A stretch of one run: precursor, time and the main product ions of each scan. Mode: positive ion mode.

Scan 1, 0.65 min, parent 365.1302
# dominant, >40%
365.1352
# intermediate, 10-40%
337.2009 299.1378 278.1187 267.0511
# minor, <10%
339.2162 320.3478 304.0867 273.1051 272.9595 245.0913 146.9991 135.0798 116.0676

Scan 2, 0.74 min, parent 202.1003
# dominant, >40%
202.0993
# intermediate, 10-40%
198.9759 193.0481 188.1357 184.0903 183.1252 180.0189 178.9925 178.9579 160.0773 157.0766 149.1310 137.0883 84.9613

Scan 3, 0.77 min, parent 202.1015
# dominant, >40%
202.1017
# intermediate, 10-40%
178.1101 163.0023 136.0834
# minor, <10%
187.1139 184.9700 177.0134 174.1466 155.9736 142.9676 132.9635 119.0173 115.9818 96.0439

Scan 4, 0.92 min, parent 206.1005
# dominant, >40%
188.0705
# intermediate, 10-40%
146.0607
# minor, <10%
201.9283 189.0724 170.0552 165.1296 159.0971 148.1851 144.0844 142.0640 131.1047 130.0635 118.0664 117.0584

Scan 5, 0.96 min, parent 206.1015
# dominant, >40%
188.0700 146.0616
# intermediate, 10-40%
189.0709 170.0597 147.0663 144.0828 105.0349
# minor, <10%
197.9509 190.0777 189.0341 162.0125 159.0882 142.0645 84.0815

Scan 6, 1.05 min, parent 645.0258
# dominant, >40%
641.9914 582.4984 548.1222 536.5436 533.2148 483.5169 415.4423 400.0226 394.9568 372.9616 347.0205 337.0984 296.9406 295.8151

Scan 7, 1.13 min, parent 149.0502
# dominant, >40%
105.0326
# intermediate, 10-40%
142.0518 138.9939 138.0349 125.0023 121.0187 117.0152 113.0564 102.0161
# minor, <10%
132.0032

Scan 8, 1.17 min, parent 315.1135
# dominant, >40%
149.0593
# intermediate, 10-40%
150.0616 105.0336

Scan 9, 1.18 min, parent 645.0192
# dominant, >40%
645.0108
# intermediate, 10-40%
564.9908 525.9462 525.0213 524.0884 474.9395 448.8364 416.4436 412.9654 402.8117 384.7435 334.0548 241.1626 149.0658

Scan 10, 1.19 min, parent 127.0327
# dominant, >40%
102.9713 84.9608 81.0346
# intermediate, 10-40%
116.9716 109.0272 108.0450 108.0188

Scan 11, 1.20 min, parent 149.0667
# dominant, >40%
147.0373 146.0191 130.0536 122.0698 122.0215 120.9817 108.9877 105.9632 105.1219 105.0378 97.9900 88.9527
# intermediate, 10-40%
132.0028

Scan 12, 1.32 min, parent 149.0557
# dominant, >40%
149.0589
# intermediate, 10-40%
105.0325
# minor, <10%
138.0337 132.0018 131.0480 130.0859 126.0424 122.0207 121.0400 102.0021

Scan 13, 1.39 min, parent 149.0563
# dominant, >40%
149.0593
# intermediate, 10-40%
105.0335
# minor, <10%
139.0501 132.0039 131.9728 130.0855 122.0009 106.0350 100.0280 96.0498

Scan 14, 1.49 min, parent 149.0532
# dominant, >40%
105.0341
# intermediate, 10-40%
146.0093 141.9605 130.9987 130.0874 128.0379 128.0058 125.0359 117.9859 106.9800 89.0599 80.9923

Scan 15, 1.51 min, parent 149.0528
# dominant, >40%
105.0337
# intermediate, 10-40%
139.0085 132.0047 130.0455 128.0177 127.0878 107.0480 106.0309 88.0716 79.9126

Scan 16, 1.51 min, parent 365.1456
# dominant, >40%
363.2867 363.2101 355.3775 341.0762 336.0884 319.9150 283.9501 239.1291 237.0441 205.0507 173.1292 165.0636 154.9465 88.0374

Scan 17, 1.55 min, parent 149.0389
# dominant, >40%
105.0329
# intermediate, 10-40%
132.0596 130.0862 126.9681 125.0005 122.0175 106.0356 105.9634 105.0699 96.0479 88.0155

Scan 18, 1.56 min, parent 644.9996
# dominant, >40%
639.9716 638.2877 626.0225 582.0127 552.5734 496.9613 487.0939 451.8856 422.9888 365.2044 360.8013 338.9327 200.9232 149.0578

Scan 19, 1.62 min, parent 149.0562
# dominant, >40%
149.0590 105.0341
# minor, <10%
134.0253 126.0386 123.0194 121.0264 104.0298 98.9961

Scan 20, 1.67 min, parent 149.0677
# dominant, >40%
105.0348
# intermediate, 10-40%
132.0069 110.0096 84.9575

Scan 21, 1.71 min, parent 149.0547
# dominant, >40%
105.0359
# intermediate, 10-40%
138.0294 137.9955 127.0031 126.0429 125.0376 121.0274 117.0146 114.0688 104.9997 102.0535 88.0778 84.9620 77.0375

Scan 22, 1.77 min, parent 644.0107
# dominant, >40%
644.0018
# intermediate, 10-40%
520.0026
# minor, <10%
640.2900 601.3575 559.6157 529.3051 526.2504 508.8081 485.3958 470.1982 281.0915 272.8884 163.0753 159.0661

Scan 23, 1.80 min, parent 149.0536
# dominant, >40%
105.0364
# intermediate, 10-40%
132.0051 106.0368 99.0038

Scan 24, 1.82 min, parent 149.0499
# dominant, >40%
105.0354
# intermediate, 10-40%
122.0113

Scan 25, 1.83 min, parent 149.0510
# dominant, >40%
105.0335 105.0173
# intermediate, 10-40%
144.9831 116.0321 113.9678 95.0487 77.0379

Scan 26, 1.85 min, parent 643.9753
# dominant, >40%
641.0198 603.4933 602.0341 533.8980 512.1066 508.8149 452.0838 433.9561 409.0605 394.9369 382.0994 361.0356 360.9246 181.0891

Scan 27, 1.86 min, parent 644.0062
# dominant, >40%
644.0119
# minor, <10%
641.0029 637.9688 602.0104 583.5407 577.0697 546.0573 529.3215 524.9666 498.5497 459.0193 338.8098 338.0774 171.1143

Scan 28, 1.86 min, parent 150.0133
# dominant, >40%
150.0117 122.0179 106.0366 105.0339
# intermediate, 10-40%
139.0199 132.9827 132.0041 126.9973 108.9128 99.0035

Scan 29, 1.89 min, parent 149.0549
# dominant, >40%
149.0588
# intermediate, 10-40%
105.0342
# minor, <10%
133.0777 130.9916 130.0883 122.0165 106.0391

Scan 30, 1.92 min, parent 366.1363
# dominant, >40%
366.1406 359.2555 348.2044 338.2110 304.1154 302.9566 296.9722 281.0561 243.0937 216.0613 211.9928 177.0602 104.1274
# intermediate, 10-40%
260.1119

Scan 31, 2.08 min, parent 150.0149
# dominant, >40%
150.0160 105.0345
# intermediate, 10-40%
140.0334 124.0123 108.0562 97.0309 96.0509
# minor, <10%
146.0266 145.0086

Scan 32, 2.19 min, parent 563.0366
# dominant, >40%
293.0118
# intermediate, 10-40%
294.0038 249.1544
# minor, <10%
497.2515 477.5051 450.9922 387.9802 364.9461 363.0091 358.0091 337.1012 295.0070 293.1324 209.9404

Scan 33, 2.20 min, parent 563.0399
# dominant, >40%
293.0122
# intermediate, 10-40%
294.0177 271.0280
# minor, <10%
391.9671 388.9491 388.9044 355.3670 344.9995 311.0267 310.9088 303.9334 295.0070 239.1000 213.1192

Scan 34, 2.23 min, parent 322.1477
# dominant, >40%
303.1370 191.0834
# intermediate, 10-40%
304.1490 192.0766 149.0762 114.0540 103.0209
# minor, <10%
273.1075 265.9535 240.0070 227.0172 221.0935 175.0894 174.0642

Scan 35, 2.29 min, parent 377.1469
# dominant, >40%
377.1424 243.0897
# intermediate, 10-40%
357.0408 351.9121 337.0688 216.0718 150.0618 124.0485 113.1350 89.0619
# minor, <10%
277.9573 270.0546 192.0739 126.0240

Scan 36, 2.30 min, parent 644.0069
# dominant, >40%
644.0052
# intermediate, 10-40%
640.9919 427.1781 345.0645 197.1249
# minor, <10%
603.0338 572.2715 512.9614 460.5108 357.0304 332.1829 317.9707 211.0316 205.0236

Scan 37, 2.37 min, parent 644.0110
# dominant, >40%
644.0149
# intermediate, 10-40%
640.9929
# minor, <10%
588.1287 518.9794 498.0650 481.3692 472.0189 438.5256 384.9967 342.9873 320.9719 292.0707 215.0280 173.0187

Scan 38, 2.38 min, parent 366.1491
# dominant, >40%
351.1294 347.3314 317.1001 298.9921 255.1086 253.1429 253.0020 200.9122 181.0511 166.0222 135.0798 124.0777 116.0705 99.9895

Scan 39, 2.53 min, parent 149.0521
# dominant, >40%
105.0345
# intermediate, 10-40%
128.9699 125.0182 124.9804 123.9903 118.0450 106.0400 95.0469

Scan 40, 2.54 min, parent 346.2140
# dominant, >40%
346.2100
# intermediate, 10-40%
185.0728 130.0684
# minor, <10%
344.1282 293.1698 283.1326 274.0244 257.8959 242.0960 209.0778 203.1189 188.0534 164.0791 144.0693

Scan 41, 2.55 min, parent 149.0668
# dominant, >40%
105.0326
# intermediate, 10-40%
128.1257 124.9731 122.0212 78.0375
# minor, <10%
132.1044 78.9970

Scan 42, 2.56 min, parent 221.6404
# dominant, >40%
107.0497
# intermediate, 10-40%
207.1249 206.1171 162.1352
# minor, <10%
207.8264 206.0959 172.0101 158.9711 150.0958 149.0558 111.0433 108.0533 101.0778

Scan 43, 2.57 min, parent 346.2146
# dominant, >40%
346.2138
# intermediate, 10-40%
302.0172 295.9357 263.0619 215.0331 207.0212 188.0709 187.0472 164.0773 121.0791
# minor, <10%
303.1907 196.0562 163.0706 86.0956

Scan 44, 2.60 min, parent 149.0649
# dominant, >40%
105.0325
# intermediate, 10-40%
122.0196
# minor, <10%
131.9997 77.0393

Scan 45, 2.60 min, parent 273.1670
# dominant, >40%
273.1709
# intermediate, 10-40%
233.0790 231.0533
# minor, <10%
267.0479 263.2100 255.1195 241.1177 234.9517 222.0622 210.0386 195.0499 188.0611 151.0210 104.0673

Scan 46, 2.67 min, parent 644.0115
# dominant, >40%
644.0057
# intermediate, 10-40%
641.0036 602.0096 520.8961 507.1548 417.0137 357.1403 269.9395 149.0601
# minor, <10%
574.4453 446.9355 445.2454 422.6766 391.8863

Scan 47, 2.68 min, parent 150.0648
# dominant, >40%
150.0615 132.0013 122.0186 105.0326
# intermediate, 10-40%
136.9948 133.0087 111.0163 107.0873 91.0580 77.0387

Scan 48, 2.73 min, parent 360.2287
# dominant, >40%
360.2267 163.0742
# intermediate, 10-40%
288.9591 185.0705 164.0817
# minor, <10%
300.0703 265.2508 256.1482 246.0870 190.1230 188.0874 179.1424 159.0886 130.0644

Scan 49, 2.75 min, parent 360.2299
# dominant, >40%
360.2301
# intermediate, 10-40%
188.0750 163.0776
# minor, <10%
353.2242 340.2006 243.9862 221.0220 195.0231 190.0865 185.0748 174.9865 159.0903 152.0583 146.0467

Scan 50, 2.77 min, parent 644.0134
# dominant, >40%
644.0101
# intermediate, 10-40%
337.1039
# minor, <10%
622.0647 622.0197 548.5017 488.4751 484.7245 439.2450 413.6947 410.8339 369.4091 334.1536 266.1141 260.0509

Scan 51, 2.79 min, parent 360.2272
# dominant, >40%
360.2267
# intermediate, 10-40%
340.1129 296.1129 271.0746 270.0879 205.0951 203.0891 188.0690 163.0767 159.0909
# minor, <10%
358.1570 252.1158 167.9946 137.0609

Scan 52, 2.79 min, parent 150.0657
# dominant, >40%
150.0623 135.9939 122.0176 106.0364 105.0349
# intermediate, 10-40%
146.0317 131.9562 119.0157 103.0678 99.0031 95.0461 88.9807

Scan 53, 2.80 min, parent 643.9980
# dominant, >40%
644.0067
# intermediate, 10-40%
641.5148
# minor, <10%
642.2482 641.0106 604.0695 602.0384 580.2969 502.2905 496.9571 482.1223 394.0363 393.1198 331.0038 202.0764

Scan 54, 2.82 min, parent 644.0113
# dominant, >40%
644.0104
# minor, <10%
641.0012 612.6018 573.2407 566.3692 520.8780 510.6103 436.8821 400.0633 391.0984 371.2686 213.1230 181.0615 169.0131

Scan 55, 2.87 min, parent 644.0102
# dominant, >40%
644.0134
# intermediate, 10-40%
436.0778 337.1045
# minor, <10%
640.9858 640.9160 573.2202 567.0013 551.3489 487.5342 441.4904 365.1578 308.9566 224.9195 186.9676

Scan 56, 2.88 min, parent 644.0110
# dominant, >40%
644.0118
# minor, <10%
622.0287 557.6517 554.9233 550.9661 535.9987 523.3194 512.2534 490.0090 478.8990 471.0783 302.9552 149.0637 102.0507

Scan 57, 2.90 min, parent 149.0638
# dominant, >40%
132.0037 105.0324
# intermediate, 10-40%
132.0292 130.0859 127.1030 126.0366 106.0420 105.0785 97.1013 97.0259 81.0277

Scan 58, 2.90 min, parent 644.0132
# dominant, >40%
644.0164
# intermediate, 10-40%
286.0659 247.0955 140.0742
# minor, <10%
516.4354 511.9054 472.0394 419.1188 408.0633 346.9783 338.0630 255.9758 228.1389 154.9295

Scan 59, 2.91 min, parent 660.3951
# dominant, >40%
660.3928
# intermediate, 10-40%
529.3002 185.0942
# minor, <10%
657.3701 511.2736 501.2938 430.2340 299.1995 298.1796 247.1093 228.1371 215.1463 203.1081 187.1453

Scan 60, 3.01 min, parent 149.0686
# dominant, >40%
105.0318
# intermediate, 10-40%
145.0723 137.0224 132.0807 117.9990

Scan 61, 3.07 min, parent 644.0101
# dominant, >40%
644.0117
# intermediate, 10-40%
609.3060 578.5256 549.4153 359.2016 197.0981 173.0476
# minor, <10%
480.2235 474.0111 439.1380 430.9203 399.0629 257.1233 210.0930

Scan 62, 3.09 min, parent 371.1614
# dominant, >40%
371.1618
# minor, <10%
369.1886 353.9462 341.2274 339.9967 338.3377 324.9603 307.9840 297.0802 285.9485 284.7280 241.0940 215.0249 80.9505

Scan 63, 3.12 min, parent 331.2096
# dominant, >40%
331.2092 149.0594
# minor, <10%
329.1912 314.2248 314.1644 306.8596 283.2036 252.1539 218.9975 217.0400 178.9953 172.1422 105.0358

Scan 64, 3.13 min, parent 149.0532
# dominant, >40%
105.0334
# intermediate, 10-40%
139.0175 138.8961 137.0377 126.9910 126.0154 122.0175 121.0218

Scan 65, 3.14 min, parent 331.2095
# dominant, >40%
331.2103 149.0594
# minor, <10%
329.1937 329.1346 307.7253 294.0196 281.9878 262.9484 257.8862 248.0952 207.1328 150.0628 135.0111 105.0325

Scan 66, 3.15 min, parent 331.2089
# dominant, >40%
331.2092
# intermediate, 10-40%
329.1946 149.0595
# minor, <10%
315.1417 311.2271 285.9825 245.1705 240.9981 207.1022 156.0805 150.0690 145.0323 127.0370 126.1645

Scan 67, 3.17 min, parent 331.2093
# dominant, >40%
331.2079 149.0593
# intermediate, 10-40%
150.0632
# minor, <10%
329.1975 307.0541 305.2178 232.9326 229.0038 201.1085 201.0527 199.0158 150.0930 108.0838 80.9492

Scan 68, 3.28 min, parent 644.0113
# dominant, >40%
644.0093
# minor, <10%
640.3298 528.4781 524.9306 457.0129 426.1682 399.0491 370.1204 346.1817 337.1060 298.0576 293.1071 280.1472 264.1501

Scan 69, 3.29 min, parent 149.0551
# dominant, >40%
105.0328
# intermediate, 10-40%
130.9353 130.0089 128.0234 122.0172

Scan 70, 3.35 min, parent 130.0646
# dominant, >40%
130.0636
# intermediate, 10-40%
112.0768 97.0048 85.0856
# minor, <10%
120.0200 111.0620 104.0098 83.0817

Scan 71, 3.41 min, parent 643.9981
# dominant, >40%
641.0077 602.0366 573.0710 555.5771 528.2363 451.8252 331.1847 327.1456 302.8852 292.9105 286.1469 232.9240 231.0218 178.0556

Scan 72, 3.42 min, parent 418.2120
# dominant, >40%
418.2090 295.1418 294.1342
# intermediate, 10-40%
375.7008 293.1343 235.1217 219.0938
# minor, <10%
416.2943 318.0161 297.3244 284.1175 252.9623 177.0529 99.0453

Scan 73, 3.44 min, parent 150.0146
# dominant, >40%
150.0138 105.0338 88.0134
# intermediate, 10-40%
132.0211 107.0356

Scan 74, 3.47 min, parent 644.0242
# dominant, >40%
544.2023 544.0587 517.0151 447.9999 416.8389 370.1653 362.7933 351.9012 348.8568 302.1260 300.9207 285.0605 243.1055 133.0934

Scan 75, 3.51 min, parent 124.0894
# dominant, >40%
124.0870
# minor, <10%
113.9632 100.0206 97.0093

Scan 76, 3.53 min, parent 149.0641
# dominant, >40%
122.0191 105.0349
# intermediate, 10-40%
142.0268 132.0037 131.0966 125.0546 121.0232 91.0529

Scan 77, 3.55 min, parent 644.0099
# dominant, >40%
644.0095
# intermediate, 10-40%
642.2465 641.4910 641.2704 509.9924
# minor, <10%
641.3409 602.0334 575.4659 536.2313 532.1674 524.1534 518.7997 461.1233 370.8166

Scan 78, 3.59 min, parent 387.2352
# dominant, >40%
387.2364
# intermediate, 10-40%
371.2651 367.2140 367.0254 353.2516 335.2377 303.1772 235.1465 197.1386 161.1365 156.0970 149.0966 133.9763
# minor, <10%
136.0081

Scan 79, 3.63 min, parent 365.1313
# dominant, >40%
339.2209 326.0888 324.1437 287.0914 262.0931 238.1098 223.8397 219.0265 199.0566 180.0997 173.0103 133.0988 119.0803 104.0150

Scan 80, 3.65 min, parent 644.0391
# dominant, >40%
642.3773 596.9686 556.6957 544.0418 514.9616 513.1976 467.8514 426.2123 422.1854 365.1469 337.1052 334.1951 326.1079 203.0070

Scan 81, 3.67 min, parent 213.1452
# dominant, >40%
213.1458
# intermediate, 10-40%
125.9871 84.9601
# minor, <10%
198.1170 188.0011 172.9344 170.0399 158.9315 147.9911 111.0817 111.0451 105.0339 102.9683 83.0235

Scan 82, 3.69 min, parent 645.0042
# dominant, >40%
645.0093
# intermediate, 10-40%
622.0287 600.0979 592.9796 558.1060 525.8417 505.0294 417.1301 410.9603 357.1882 317.0017 258.8992 191.1462 183.1068

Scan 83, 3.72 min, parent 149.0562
# dominant, >40%
149.0602
# intermediate, 10-40%
105.0334
# minor, <10%
131.0050 130.0836 128.0180 122.0794 107.0837 106.0375 104.0095 95.0498 82.0130

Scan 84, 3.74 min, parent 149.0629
# dominant, >40%
149.0607
# intermediate, 10-40%
105.0342
# minor, <10%
140.0267 122.0130 107.0209 91.0517 77.0395

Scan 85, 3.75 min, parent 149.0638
# dominant, >40%
105.0346
# intermediate, 10-40%
138.0291 137.0564 130.0829 122.0202 99.0028 81.0674

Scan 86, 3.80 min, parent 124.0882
# dominant, >40%
124.0859
# minor, <10%
115.9399 113.0311 107.0575 99.9457 84.9619 79.0540

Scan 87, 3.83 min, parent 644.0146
# dominant, >40%
644.0136
# intermediate, 10-40%
642.0468 641.3206 622.0325 411.0827 408.0927 367.6966 337.0034
# minor, <10%
641.2133 479.0365 472.0302 456.0970 256.9759 196.0455

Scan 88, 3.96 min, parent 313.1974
# dominant, >40%
149.0599
# intermediate, 10-40%
313.1935 105.0339
# minor, <10%
296.2072 289.9312 286.2271 273.9449 223.0702 208.1689 166.0394 150.0642 137.0959 117.0697 94.0717

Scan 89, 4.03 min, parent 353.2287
# dominant, >40%
353.2283
# intermediate, 10-40%
169.0964 158.9345 147.1136
# minor, <10%
331.9616 274.0222 272.9127 267.1733 227.1785 208.0581 189.7716 181.1253 161.1361 123.0807

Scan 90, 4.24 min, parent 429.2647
# dominant, >40%
429.2634
# intermediate, 10-40%
386.7394 371.2667 277.9358 86.0973
# minor, <10%
427.3470 427.1890 339.2577 336.2611 329.9965 292.1255 235.1028 192.0972 120.0853

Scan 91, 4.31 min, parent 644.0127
# dominant, >40%
644.0036
# intermediate, 10-40%
642.3658 593.5794 530.0340
# minor, <10%
641.3116 611.2435 576.2532 531.7779 381.1775 353.1595 321.1276 303.1100 280.0151 156.9851

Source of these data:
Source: Homo sapiens
MS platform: impact
Extract: ethanol-water (9:1)
Method: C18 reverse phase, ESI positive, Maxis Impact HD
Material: feces
Clinical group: healthy
Time: day 18
Title: Malawi Legume Study
